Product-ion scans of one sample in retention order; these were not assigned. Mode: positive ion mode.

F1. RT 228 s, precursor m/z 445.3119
S [above 30% of base peak]:
233.0894
M [5-30%]:
89.0645, 133.0926, 177.1210, 234.0939, 251.0927, 301.1111, 319.1211
W [below 5%]:
283.0957, 302.1142

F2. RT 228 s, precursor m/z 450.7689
S [above 30% of base peak]:
89.0652, 133.0926, 177.1212, 450.7687
M [5-30%]:
73.0327, 80.0591, 102.0728, 124.0881, 447.7578, 448.2641

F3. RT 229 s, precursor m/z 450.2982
S [above 30% of base peak]:
89.0647, 102.0733, 133.0927
M [5-30%]:
73.0331, 80.0599, 87.0491, 124.0877, 146.1014, 177.1215, 447.2592

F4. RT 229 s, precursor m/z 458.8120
S [above 30% of base peak]:
89.0647, 133.0925, 177.1210
M [5-30%]:
73.0333, 87.0491, 102.0726, 124.0869, 144.0843, 155.1075, 221.1485

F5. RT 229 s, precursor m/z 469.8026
S [above 30% of base peak]:
89.0648, 133.0925, 177.1204
M [5-30%]:
144.0846, 166.0985, 221.1494, 240.1245, 251.0931, 277.1106, 447.2583

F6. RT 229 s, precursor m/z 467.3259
S [above 30% of base peak]:
89.0647, 133.0925, 177.1209
M [5-30%]:
102.0730, 144.0847, 240.1246, 251.0918, 262.1391, 277.1103, 447.2607

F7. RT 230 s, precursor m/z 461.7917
S [above 30% of base peak]:
89.0646, 133.0926, 177.1213
M [5-30%]:
73.0338, 87.0491, 102.0733, 124.0872, 134.0962, 144.0846, 221.1487

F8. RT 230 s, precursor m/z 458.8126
S [above 30% of base peak]:
89.0647, 133.0925, 177.1205
M [5-30%]:
73.0325, 80.0595, 87.0483, 102.0725, 124.0876, 144.0828, 233.0897

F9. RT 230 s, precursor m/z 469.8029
S [above 30% of base peak]:
89.0647, 133.0926, 177.1219
M [5-30%]:
221.1495, 233.0846, 240.1235, 251.0924, 277.1084, 447.2579, 467.2813

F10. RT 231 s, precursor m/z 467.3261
S [above 30% of base peak]:
89.0647, 133.0922, 177.1202
M [5-30%]:
80.0596, 124.0870, 144.0845, 251.0936, 277.1103, 447.2563, 465.2691

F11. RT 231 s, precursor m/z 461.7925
S [above 30% of base peak]:
89.0650, 133.0917, 233.0907
M [5-30%]:
102.0726, 124.0862, 177.1198, 215.0354, 234.0918, 249.1585, 285.0790

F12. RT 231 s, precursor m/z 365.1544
S [above 30% of base peak]:
197.0218, 215.0331, 251.1380, 349.2150, 365.1552
M [5-30%]:
105.0402, 179.0103, 285.0786, 293.1515, 363.1999

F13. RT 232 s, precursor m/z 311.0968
S [above 30% of base peak]:
108.0501, 156.0194, 156.0849
M [5-30%]:
92.0547, 154.0691, 155.0764, 173.0669, 218.0341, 245.1156, 311.0966

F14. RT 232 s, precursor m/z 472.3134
S [above 30% of base peak]:
89.0646, 102.0733, 133.0927
M [5-30%]:
73.0331, 80.0588, 87.0492, 124.0871, 134.0952, 146.1018, 177.1207

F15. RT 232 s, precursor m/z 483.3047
S [above 30% of base peak]:
89.0648, 133.0927, 177.1212
M [5-30%]:
80.0602, 87.0495, 102.0731, 124.0872, 144.0842, 146.1018, 221.1508

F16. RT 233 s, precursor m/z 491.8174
S [above 30% of base peak]:
89.0651, 133.0930, 177.1216
M [5-30%]:
144.0844, 166.0988, 221.1495, 240.1244, 251.0939, 277.1093, 469.2715

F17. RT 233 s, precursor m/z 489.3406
S [above 30% of base peak]:
89.0646, 133.0926, 177.1205
M [5-30%]:
102.0736, 144.0848, 155.1078, 221.1490, 240.1249, 277.1093, 469.2751

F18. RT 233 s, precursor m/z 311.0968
S [above 30% of base peak]:
108.0499, 156.0195, 156.0847
M [5-30%]:
92.0545, 154.0695, 155.0762, 173.0672, 218.0337, 245.1155, 311.0970

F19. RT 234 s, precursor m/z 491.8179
S [above 30% of base peak]:
89.0648, 102.0733, 133.0923, 177.1210
M [5-30%]:
73.0325, 80.0595, 87.0497, 124.0871, 144.0847, 155.1069

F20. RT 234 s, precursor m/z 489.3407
S [above 30% of base peak]:
89.0650, 133.0922, 177.1214
M [5-30%]:
73.0343, 80.0606, 87.0501, 102.0732, 124.0884, 144.0854, 233.0898

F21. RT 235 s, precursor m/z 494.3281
S [above 30% of base peak]:
89.0649, 133.0929
M [5-30%]:
73.0336, 80.0596, 87.0494, 102.0735, 124.0869, 146.1017, 155.1068, 177.1211

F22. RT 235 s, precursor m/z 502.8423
S [above 30% of base peak]:
89.0646, 133.0930, 177.1206
M [5-30%]:
87.0493, 102.0734, 124.0872, 131.0768, 144.0844, 146.1018, 221.1504

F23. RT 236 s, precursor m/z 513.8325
S [above 30% of base peak]:
89.0646, 133.0927, 177.1214
M [5-30%]:
87.0494, 102.0732, 124.0879, 144.0851, 166.0991, 221.1492, 491.2896

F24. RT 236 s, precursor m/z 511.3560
S [above 30% of base peak]:
89.0649, 133.0930, 177.1212
M [5-30%]:
102.0734, 124.0876, 144.0839, 166.1000, 221.1500, 277.1111, 491.2916

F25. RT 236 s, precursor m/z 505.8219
S [above 30% of base peak]:
89.0651, 133.0930, 177.1212
M [5-30%]:
80.0594, 87.0489, 102.0735, 124.0863, 144.0856, 166.0989, 221.1503

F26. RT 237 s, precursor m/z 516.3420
S [above 30% of base peak]:
89.0648, 133.0930, 177.1218
M [5-30%]:
73.0327, 80.0599, 87.0486, 102.0731, 124.0870, 513.3019, 513.8036

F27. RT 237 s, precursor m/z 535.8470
S [above 30% of base peak]:
89.0649, 133.0926, 144.0848, 177.1211
M [5-30%]:
102.0731, 124.0874, 134.0959, 166.0986, 188.1134, 221.1503

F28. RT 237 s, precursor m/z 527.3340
S [above 30% of base peak]:
89.0651, 133.0928, 177.1215
M [5-30%]:
80.0596, 87.0493, 102.0730, 124.0873, 144.0845, 146.1018, 221.1505

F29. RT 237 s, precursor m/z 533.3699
S [above 30% of base peak]:
89.0651, 133.0928, 144.0845, 177.1211
M [5-30%]:
102.0726, 124.0874, 155.1073, 166.0982, 188.1121, 221.1489

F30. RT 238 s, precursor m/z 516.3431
S [above 30% of base peak]:
89.0653, 102.0734, 133.0932
M [5-30%]:
73.0326, 80.0599, 87.0495, 124.0878, 146.1028, 177.1216, 305.1520

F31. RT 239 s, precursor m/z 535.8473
S [above 30% of base peak]:
89.0648, 133.0926, 177.1213
M [5-30%]:
102.0733, 124.0873, 144.0848, 155.1075, 166.0988, 221.1491, 337.1245

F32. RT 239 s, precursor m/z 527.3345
S [above 30% of base peak]:
89.0648, 133.0928, 177.1215
M [5-30%]:
87.0486, 102.0728, 124.0886, 144.0845, 155.1085, 221.1510, 316.1308

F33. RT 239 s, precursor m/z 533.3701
S [above 30% of base peak]:
89.0646, 133.0928, 177.1215
M [5-30%]:
80.0599, 102.0730, 124.0860, 144.0847, 146.1017, 166.1001, 277.1105

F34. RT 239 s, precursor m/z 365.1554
S [above 30% of base peak]:
363.2346, 365.1558
M [5-30%]:
105.0390, 149.0682, 207.0686, 215.0329, 251.0927, 277.1116, 317.1086, 349.2169

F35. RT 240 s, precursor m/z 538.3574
S [above 30% of base peak]:
89.0646, 133.0931
M [5-30%]:
73.0337, 80.0592, 87.0490, 102.0731, 124.0877, 146.1011, 155.1079, 177.1213

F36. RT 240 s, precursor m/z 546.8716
S [above 30% of base peak]:
89.0650, 133.0929, 177.1213, 337.1222
M [5-30%]:
102.0734, 124.0877, 144.0845, 155.1082, 233.0899, 338.1247

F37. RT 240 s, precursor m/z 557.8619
S [above 30% of base peak]:
89.0647, 133.0932, 177.1213
M [5-30%]:
102.0733, 124.0874, 144.0845, 166.0987, 221.1503, 259.0994, 277.1087

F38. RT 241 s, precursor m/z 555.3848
S [above 30% of base peak]:
89.0649, 133.0932, 177.1212
M [5-30%]:
102.0734, 124.0870, 144.0850, 166.0981, 221.1504, 259.0975, 277.1083

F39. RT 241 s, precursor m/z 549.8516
S [above 30% of base peak]:
89.0650, 133.0929, 337.1223
M [5-30%]:
87.0499, 102.0728, 124.0878, 144.0842, 177.1216, 233.0910, 338.1255

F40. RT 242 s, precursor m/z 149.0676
S [above 30% of base peak]:
95.0549, 105.0413
M [5-30%]:
77.0436, 106.0457, 149.0676

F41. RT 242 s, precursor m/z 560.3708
S [above 30% of base peak]:
89.0650, 102.0734, 133.0932, 177.1216, 337.1228
M [5-30%]:
80.0597, 124.0874, 146.1021, 155.1080, 557.3350

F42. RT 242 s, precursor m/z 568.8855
S [above 30% of base peak]:
89.0649, 133.0932, 177.1216
M [5-30%]:
80.0601, 87.0490, 102.0734, 124.0875, 144.0844, 155.1086, 221.1493

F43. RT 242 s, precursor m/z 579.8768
S [above 30% of base peak]:
89.0648, 133.0931, 177.1210
M [5-30%]:
124.0875, 134.0960, 144.0845, 166.0985, 188.1139, 221.1503, 267.1695

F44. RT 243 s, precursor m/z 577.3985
S [above 30% of base peak]:
89.0647, 133.0934, 177.1212, 365.1554
M [5-30%]:
102.0733, 144.0850, 155.1078, 166.0990, 221.1498, 337.1221

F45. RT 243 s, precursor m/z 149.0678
S [above 30% of base peak]:
95.0552, 105.0420
M [5-30%]:
77.0440, 106.0441, 149.0688

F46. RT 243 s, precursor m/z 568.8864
S [above 30% of base peak]:
89.0651, 133.0930, 177.1222
M [5-30%]:
102.0728, 124.0879, 144.0856, 155.1084, 184.0838, 221.1514, 567.3442

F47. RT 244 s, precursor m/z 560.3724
S [above 30% of base peak]:
89.0645, 133.0934, 177.1210, 337.1226
M [5-30%]:
80.0611, 102.0727, 124.0875, 181.0569, 249.1603, 557.3326

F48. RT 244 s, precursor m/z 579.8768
S [above 30% of base peak]:
89.0649, 133.0933, 177.1222
M [5-30%]:
80.0587, 87.0491, 102.0737, 124.0879, 146.1011, 155.1078, 267.1716

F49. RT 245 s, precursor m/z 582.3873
S [above 30% of base peak]:
89.0650, 102.0735, 133.0933, 177.1211
M [5-30%]:
73.0341, 80.0596, 87.0489, 124.0866, 267.1718, 337.1228

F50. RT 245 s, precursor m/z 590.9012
S [above 30% of base peak]:
89.0650, 133.0929, 177.1221
M [5-30%]:
87.0490, 102.0740, 124.0878, 144.0852, 155.1080, 221.1507, 337.1208

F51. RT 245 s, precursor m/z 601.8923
S [above 30% of base peak]:
89.0648, 133.0934, 177.1218
M [5-30%]:
87.0485, 102.0734, 124.0881, 144.0854, 155.1076, 166.0998, 221.1499

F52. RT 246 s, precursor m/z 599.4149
S [above 30% of base peak]:
89.0650, 133.0934, 177.1221
M [5-30%]:
124.0872, 131.0771, 144.0854, 166.0988, 221.1495, 283.1672, 407.0799

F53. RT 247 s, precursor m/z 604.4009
S [above 30% of base peak]:
89.0648, 133.0935, 177.1217
M [5-30%]:
80.0602, 87.0497, 102.0736, 124.0874, 146.1011, 155.1091, 337.1224

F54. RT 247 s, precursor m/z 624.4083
S [above 30% of base peak]:
622.0635
M [5-30%]:
89.0651, 133.0935, 540.0354
W [below 5%]:
177.1214, 478.0155, 558.0489

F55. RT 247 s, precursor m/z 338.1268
S [above 30% of base peak]:
197.0249, 215.0355, 277.2039, 323.2504, 336.2088, 338.1262
M [5-30%]:
149.0690, 167.0803, 177.1449, 195.1599

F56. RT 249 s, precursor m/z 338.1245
S [above 30% of base peak]:
105.0394, 215.0358, 295.2156, 336.2065, 338.1268
M [5-30%]:
149.0691, 151.0820, 197.0213, 283.1022, 335.1944

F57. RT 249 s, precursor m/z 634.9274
S [above 30% of base peak]:
89.0649, 133.0928, 177.1207
M [5-30%]:
80.0587, 87.0495, 102.0724, 144.0833, 155.1074, 221.1496, 337.1189

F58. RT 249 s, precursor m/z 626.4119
S [above 30% of base peak]:
133.0928, 623.0627, 624.0651
M [5-30%]:
89.0644, 102.0728, 124.0859, 151.0465, 177.1211, 541.0354
W [below 5%]:
337.1199

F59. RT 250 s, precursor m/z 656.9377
S [above 30% of base peak]:
89.0641, 133.0915, 177.1196, 181.0566
M [5-30%]:
124.0873, 155.1075, 211.1537, 393.2700, 654.3809, 655.3813

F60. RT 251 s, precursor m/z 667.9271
S [above 30% of base peak]:
89.0643, 133.0919, 177.1201
M [5-30%]:
87.0486, 144.0833, 146.1004, 166.0968, 221.1461, 337.1206, 351.2280

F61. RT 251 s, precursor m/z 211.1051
S [above 30% of base peak]:
105.0381, 149.0656
M [5-30%]:
77.0418, 95.0537, 106.0434
W [below 5%]:
150.0694

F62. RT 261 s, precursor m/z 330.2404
S [above 30% of base peak]:
105.0381, 149.0653
M [5-30%]:
125.0637, 150.0694, 209.1250
W [below 5%]:
163.1178, 191.1154

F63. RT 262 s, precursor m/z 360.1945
S [above 30% of base peak]:
105.0380, 163.0814
M [5-30%]:
95.0903, 106.0425, 164.0825, 209.1256
W [below 5%]:
123.0839, 147.1269, 149.1020, 249.0687

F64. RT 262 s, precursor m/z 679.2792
S [above 30% of base peak]:
337.1166, 365.1500
M [5-30%]:
335.1943, 338.1252, 351.2281, 365.2059, 366.1539
W [below 5%]:
367.1577

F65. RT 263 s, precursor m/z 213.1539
S [above 30% of base peak]:
105.0379, 149.0656
M [5-30%]:
77.0426, 95.0525, 106.0405, 150.0695
W [below 5%]:
107.0900

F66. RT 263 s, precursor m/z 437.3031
S [above 30% of base peak]:
435.2535, 435.2852, 437.3037
M [5-30%]:
149.0644, 419.2899
W [below 5%]:
105.0375, 197.0213, 215.0294, 279.1283, 279.1672

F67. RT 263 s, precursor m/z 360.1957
S [above 30% of base peak]:
105.0375, 163.0810
M [5-30%]:
107.0901, 125.0639, 149.1021, 164.0862, 165.0963
W [below 5%]:
107.0554, 127.1166, 209.1251

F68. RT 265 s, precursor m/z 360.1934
S [above 30% of base peak]:
105.0379, 163.0813
M [5-30%]:
106.0412, 149.0677, 164.0860, 197.0203, 215.0284
W [below 5%]:
163.1189, 179.0068, 342.1866

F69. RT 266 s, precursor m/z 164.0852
S [above 30% of base peak]:
95.0529, 105.0394
M [5-30%]:
77.0427, 106.0417

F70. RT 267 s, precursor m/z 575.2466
S [above 30% of base peak]:
261.1199, 337.1176
M [5-30%]:
338.1213
W [below 5%]:
262.1223, 365.1504

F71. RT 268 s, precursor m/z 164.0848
S [above 30% of base peak]:
95.0530, 105.0389
M [5-30%]:
77.0423, 106.0415
W [below 5%]:
84.9646

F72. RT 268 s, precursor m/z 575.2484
S [above 30% of base peak]:
261.1196, 337.1171
M [5-30%]:
335.1961, 338.1207, 365.1495
W [below 5%]:
262.1219

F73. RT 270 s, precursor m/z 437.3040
S [above 30% of base peak]:
435.2875, 437.3052
M [5-30%]:
105.0368, 419.2905, 435.2560
W [below 5%]:
149.0656, 215.0329, 363.1973, 419.2502, 434.2774

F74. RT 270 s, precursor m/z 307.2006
S [above 30% of base peak]:
290.2221, 307.2000
M [5-30%]:
123.0766, 197.0209, 206.1664, 262.2227, 263.2301, 291.2241
W [below 5%]:
105.0375, 220.1771

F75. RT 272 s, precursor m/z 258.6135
S [above 30% of base peak]:
105.0378, 163.0818, 197.0193, 215.0305
M [5-30%]:
106.0405, 160.9970, 179.0085
W [below 5%]:
95.0535, 211.0355, 216.0337

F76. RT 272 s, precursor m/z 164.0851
S [above 30% of base peak]:
105.0390
M [5-30%]:
77.0423, 95.0532, 106.0425

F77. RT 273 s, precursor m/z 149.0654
S [above 30% of base peak]:
105.0391
M [5-30%]:
77.0431, 95.0524, 106.0413, 149.0657
W [below 5%]:
78.0454, 96.0570

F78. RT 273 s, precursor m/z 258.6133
S [above 30% of base peak]:
105.0378, 163.0817, 197.0198, 215.0307
M [5-30%]:
95.0533, 106.0414, 160.9975, 179.0083, 216.0349
W [below 5%]:
164.0853

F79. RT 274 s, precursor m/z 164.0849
S [above 30% of base peak]:
105.0391
M [5-30%]:
77.0425, 95.0533, 106.0430

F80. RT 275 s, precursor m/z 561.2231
S [above 30% of base peak]:
215.0309, 295.0965, 313.1075, 323.0925, 341.1040
M [5-30%]:
179.0084, 197.0198, 261.1184, 324.0971, 342.1078

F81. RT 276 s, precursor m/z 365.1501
S [above 30% of base peak]:
179.0076, 197.0195, 215.0309, 365.1509
M [5-30%]:
105.0361, 160.9988, 216.0317, 258.1095, 295.0971, 363.2246

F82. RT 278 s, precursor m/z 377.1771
S [above 30% of base peak]:
197.0201, 215.0311, 258.1117, 295.0971
M [5-30%]:
105.0379, 179.0089, 191.0666, 197.0908, 206.0962, 313.1083

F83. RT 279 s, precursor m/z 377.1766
S [above 30% of base peak]:
105.0377, 179.0085, 197.0190, 215.0307, 258.1113, 295.0963, 313.1083
M [5-30%]:
191.0666, 197.0907, 209.0765

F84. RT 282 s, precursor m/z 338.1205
S [above 30% of base peak]:
105.0379, 197.0239, 215.0278, 227.0689, 245.0771, 253.0214, 263.0840, 287.1281, 336.1953, 338.1236

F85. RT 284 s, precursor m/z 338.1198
S [above 30% of base peak]:
105.0375, 149.0645, 167.1158, 215.0294, 247.0928, 255.0962, 335.2312, 336.2348, 338.1234
M [5-30%]:
91.0567

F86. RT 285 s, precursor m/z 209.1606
S [above 30% of base peak]:
105.0374, 149.0645
M [5-30%]:
77.0425, 95.0537
W [below 5%]:
106.0403

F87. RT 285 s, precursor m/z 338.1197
S [above 30% of base peak]:
105.0371, 167.0732, 179.0101, 215.0273, 336.2305, 338.1165
M [5-30%]:
81.0747, 151.0784, 153.0971, 336.1953

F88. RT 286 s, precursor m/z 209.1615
S [above 30% of base peak]:
105.0377, 149.0645
M [5-30%]:
77.0411, 95.0529, 106.0407, 169.0837, 193.0826
W [below 5%]:
167.0675, 185.0835

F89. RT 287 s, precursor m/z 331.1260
S [above 30% of base peak]:
149.0646
M [5-30%]:
105.0372, 150.0683, 331.1254

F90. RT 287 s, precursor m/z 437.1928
S [above 30% of base peak]:
435.1781
M [5-30%]:
175.1184, 235.1405, 317.1466, 377.1703, 435.2488, 435.2874, 437.1895
W [below 5%]:
236.1443, 378.1757

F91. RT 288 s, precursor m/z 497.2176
S [above 30% of base peak]:
259.1031, 261.1180
M [5-30%]:
175.1163, 260.1041, 262.1221, 317.1425, 377.1703, 437.1922, 438.1955, 497.2158

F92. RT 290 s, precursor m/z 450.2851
S [above 30% of base peak]:
125.1009, 171.1070, 189.1184, 227.1351, 245.1468
M [5-30%]:
97.1059, 153.0951, 246.1517, 397.2364, 415.2485

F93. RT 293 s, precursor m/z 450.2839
S [above 30% of base peak]:
125.1005, 189.1181, 227.1356, 245.1468
M [5-30%]:
97.1052, 171.1073, 228.1399, 246.1507, 397.2359, 415.2473

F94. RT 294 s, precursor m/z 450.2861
S [above 30% of base peak]:
125.0995, 189.1189, 227.1350, 245.1465
M [5-30%]:
97.1055, 171.1074, 228.1384, 397.2348, 415.2482, 447.2590

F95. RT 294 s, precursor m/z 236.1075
S [above 30% of base peak]:
105.0375
M [5-30%]:
149.0182, 163.0799, 171.0384, 189.0502, 197.0564, 201.0509, 207.0606, 209.0578, 227.0667

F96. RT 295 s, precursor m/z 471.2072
S [above 30% of base peak]:
245.0780, 261.1189, 263.0891, 301.1046, 471.2068
M [5-30%]:
209.1239, 227.0678, 227.1377, 233.0869, 319.1149

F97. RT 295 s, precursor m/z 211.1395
S [above 30% of base peak]:
105.0374, 149.0642
M [5-30%]:
95.0525, 106.0420, 150.0684
W [below 5%]:
77.0420, 79.0591, 81.0370, 105.0716, 107.0533

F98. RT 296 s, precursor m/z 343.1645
S [above 30% of base peak]:
105.0368, 163.0811
M [5-30%]:
106.0409, 121.1055, 125.0999, 164.0824, 293.2222
W [below 5%]:
167.1143, 209.1216, 211.1344

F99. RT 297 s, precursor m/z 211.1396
S [above 30% of base peak]:
105.0373, 149.0647
M [5-30%]:
79.0578, 95.0524, 106.0397, 150.0689
W [below 5%]:
83.0518, 93.0736

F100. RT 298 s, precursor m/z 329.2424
S [above 30% of base peak]:
149.0644
M [5-30%]:
105.0370, 109.1050, 139.1165, 155.1111, 157.1261, 173.1221, 193.1276, 293.2197
W [below 5%]:
121.1049

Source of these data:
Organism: Homo sapiens
MS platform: maXis
Study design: Untargeted metabolomics of late preterm infants sampled at three body sites: skin, oral cavity and stool. The design compares the metabolite profiles of the body sites, with solvent and swab blanks and standard mixes as controls.
Preparation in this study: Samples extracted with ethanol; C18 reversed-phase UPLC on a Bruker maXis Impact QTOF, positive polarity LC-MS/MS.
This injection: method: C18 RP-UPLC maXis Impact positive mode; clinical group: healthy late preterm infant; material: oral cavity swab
